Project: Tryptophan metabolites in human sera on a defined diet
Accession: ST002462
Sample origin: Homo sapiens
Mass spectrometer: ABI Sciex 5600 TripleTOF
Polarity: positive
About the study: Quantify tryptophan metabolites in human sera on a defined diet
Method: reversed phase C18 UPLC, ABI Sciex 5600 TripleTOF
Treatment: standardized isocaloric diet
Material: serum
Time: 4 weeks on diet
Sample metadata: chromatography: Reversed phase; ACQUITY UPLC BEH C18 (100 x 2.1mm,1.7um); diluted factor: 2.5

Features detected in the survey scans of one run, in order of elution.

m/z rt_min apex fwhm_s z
100.119 2.92 3.5e2 7 -
98.991 2.92 3.5e2 14 -
195.140 2.92 3.3e2 14 -
132.077 2.92 2.8e2 12 -
219.991 2.92 2.6e2 16 -
84.051 2.92 2.6e2 14 -
203.075 2.92 2.5e2 21 -
157.981 2.92 2.5e2 37 -
99.052 2.92 2.3e2 11 -
141.178 2.92 2.2e2 16 -
140.086 2.92 2.2e2 14 -
158.133 2.92 2.2e2 41 -
135.959 2.92 2.1e2 21 -
87.949 2.92 2.0e2 14 -
235.196 2.92 1.8e2 12 -
367.342 2.92 1.8e2 14 -
95.093 2.92 1.7e2 16 -
273.198 2.92 1.6e2 14 -
110.018 2.92 1.2e2 23 -
108.053 2.92 1.2e2 21 -
155.196 2.92 1.2e2 30 -
143.094 2.92 1.1e2 25 -
129.984 2.92 1.1e2 23 -
197.935 2.92 8.3e1 14 -
209.114 2.92 6.8e1 23 -
83.065 2.92 4.3e1 25 -
213.122 2.95 1.8e2 12 -
193.937 2.95 6.6e1 16 -
223.930 2.95 5.8e1 14 -
218.127 2.95 4.5e1 11 -
465.501 2.99 7.4e1 18 -
243.913 2.99 6.9e1 16 -
160.110 3.03 5.9e2 11 -
143.086 3.03 5.0e2 7 -
91.061 3.03 3.9e2 11 -
171.081 3.03 2.7e2 18 -
183.096 3.03 1.9e2 16 -
131.082 3.03 1.8e2 11 -
184.116 3.03 1.7e2 23 -
130.170 3.03 8.5e1 18 -
186.132 3.03 7.7e1 32 -
102.100 3.07 3.2e2 9 -
127.064 3.07 6.8e1 21 -
282.312 3.07 4.2e1 18 -
166.103 3.11 5.5e2 11 -
223.087 3.11 3.2e2 9 -
199.117 3.11 3.1e2 14 -
218.012 3.11 3.0e2 18 -
126.972 3.11 3.0e2 18 -
101.974 3.11 2.8e2 11 -
128.982 3.11 2.6e2 41 -
141.068 3.11 2.6e2 16 -
151.128 3.11 2.4e2 9 -
200.095 3.11 1.6e2 14 -
110.970 3.11 1.6e2 21 -
371.353 3.11 1.4e2 21 -
132.079 3.11 1.2e2 16 -
172.009 3.11 1.2e2 21 -
355.109 3.11 1.1e2 14 -
113.142 3.11 1.0e2 46 -
234.115 3.11 9.6e1 21 -
135.057 3.11 9.3e1 53 -
158.019 3.11 8.6e1 28 -
130.020 3.11 7.8e1 30 -
174.132 3.11 7.5e1 25 -
202.102 3.11 6.5e1 18 -
158.097 3.18 5.0e2 9 -
112.086 3.18 2.3e2 11 -
180.082 3.18 1.8e2 16 -
194.138 3.18 1.7e2 16 -
187.079 3.18 1.5e2 60 -
327.117 3.18 8.3e1 28 -
191.955 3.18 8.2e1 9 -
218.889 3.18 4.1e1 28 -
412.223 3.22 3.5e2 14 -
340.202 3.22 3.2e2 23 -
167.087 3.22 2.9e2 28 -
274.045 3.22 2.1e2 23 -
121.076 3.22 1.9e2 18 -
236.968 3.22 1.8e2 23 -
81.076 3.22 1.4e2 21 -
302.044 3.22 1.3e2 18 -
181.090 3.22 1.2e2 11 -
140.084 3.22 8.4e1 9 -
229.168 3.22 7.7e1 18 -
253.208 3.22 7.5e1 39 -
172.995 3.26 9.7e1 34 -
241.913 3.26 6.1e1 14 -
80.030 3.26 3.6e1 30 -
197.150 3.30 1.8e2 23 -
141.105 3.30 1.3e2 25 -
139.088 3.38 3.6e2 11 -
465.498 3.41 3.4e2 11 -
61.043 3.41 3.3e2 103 -
177.966 3.41 3.2e2 16 -
275.921 3.41 3.1e2 9 -
197.936 3.41 2.3e2 16 -
111.054 3.41 2.2e2 14 -
193.941 3.41 2.2e2 30 -
155.095 3.41 2.0e2 25 -
227.964 3.41 1.9e2 16 -
288.933 3.41 1.8e2 16 -
270.920 3.41 1.7e2 30 -
101.068 3.41 1.6e2 14 -
135.092 3.41 1.6e2 16 -
235.195 3.41 1.3e2 25 -
95.057 3.41 1.2e2 25 -
185.946 3.41 1.2e2 14 -
227.162 3.41 1.1e2 23 -
221.179 3.41 1.1e2 21 -
141.083 3.41 1.1e2 32 -
202.132 3.41 9.0e1 14 -
83.946 3.41 8.2e1 18 -
155.122 3.41 7.9e1 23 -
123.128 3.41 7.0e1 18 -
118.948 3.41 6.4e1 44 -
196.931 3.41 5.9e1 21 -
135.130 3.41 4.9e1 23 -
143.099 3.45 1.7e2 11 -
136.935 3.45 1.6e2 44 -
195.139 3.45 1.3e2 28 -
161.985 3.45 6.7e1 21 -
134.083 3.45 4.5e1 25 -
200.113 3.49 1.0e2 18 -
178.141 3.49 4.2e1 18 -
194.102 3.53 4.3e2 14 -
115.086 3.53 1.2e2 18 -
163.126 3.53 4.4e1 39 -
177.070 3.53 4.3e1 14 -
200.149 3.53 3.7e1 23 -
183.095 3.57 4.8e2 16 -
205.110 3.57 4.5e2 14 -
243.109 3.57 3.2e2 18 -
145.063 3.57 3.0e2 9 -
313.179 3.57 3.0e2 14 -
183.126 3.57 3.0e2 16 -
351.347 3.57 2.9e2 12 -
156.982 3.57 2.8e2 25 -
145.968 3.57 2.4e2 23 -
200.094 3.57 1.8e2 14 -
201.976 3.57 1.7e2 16 -
335.166 3.57 1.6e2 39 -
171.013 3.57 1.6e2 7 -
132.114 3.57 1.5e2 9 -
139.125 3.57 1.5e2 28 -
171.166 3.57 1.5e2 7 -
392.333 3.57 1.4e2 18 -
113.117 3.57 1.4e2 18 -
234.007 3.57 1.4e2 32 -
161.027 3.57 1.3e2 7 -
125.976 3.57 1.3e2 21 -
165.108 3.57 1.1e2 25 -
257.201 3.57 1.1e2 21 -
182.981 3.57 1.1e2 39 -
135.958 3.57 1.0e2 48 -
163.956 3.57 1.0e2 14 -
122.072 3.57 9.9e1 14 -
133.942 3.57 9.7e1 18 -
131.130 3.57 7.7e1 18 -
172.151 3.57 7.3e1 41 -
133.041 3.57 6.4e1 23 -
125.997 3.57 5.7e1 14 -
75.950 3.57 5.4e1 28 -
143.948 3.57 5.4e1 18 -
74.065 3.61 6.3e1 67 -
225.985 3.61 4.5e1 18 -
155.018 3.68 5.5e2 9 -
128.083 3.68 5.1e2 16 -
217.026 3.68 2.8e2 9 -
73.950 3.68 1.4e2 145 -
98.068 3.68 7.7e1 80 -
209.106 3.68 7.0e1 23 -
151.127 3.68 5.6e1 28 -
79.006 3.68 4.1e1 32 -
79.060 3.68 3.0e1 18 -
130.062 3.72 3.2e2 16 -
123.064 3.72 3.1e2 14 -
127.051 3.72 2.7e2 16 -
94.973 3.72 2.5e2 18 -
166.103 3.72 2.4e2 14 -
193.142 3.72 1.8e2 25 -
202.973 3.72 1.7e2 39 -
221.176 3.72 1.7e2 23 -
153.142 3.72 1.4e2 14 -
108.091 3.72 1.3e2 18 -
115.950 3.72 1.1e2 37 -
303.919 3.72 6.4e1 41 -
132.114 3.76 2.3e2 16 -
107.057 3.76 1.3e2 9 -
157.100 3.76 9.0e1 23 -
118.132 3.76 8.0e1 39 -
186.132 3.76 7.4e1 23 -
268.134 3.76 6.1e1 28 -
121.075 3.80 5.7e2 7 -
114.101 3.80 4.7e2 9 -
141.971 3.80 4.2e2 16 -
126.980 3.80 4.1e2 21 -
141.001 3.80 3.9e2 23 -
140.106 3.80 3.7e2 14 -
225.283 3.80 3.3e2 9 -
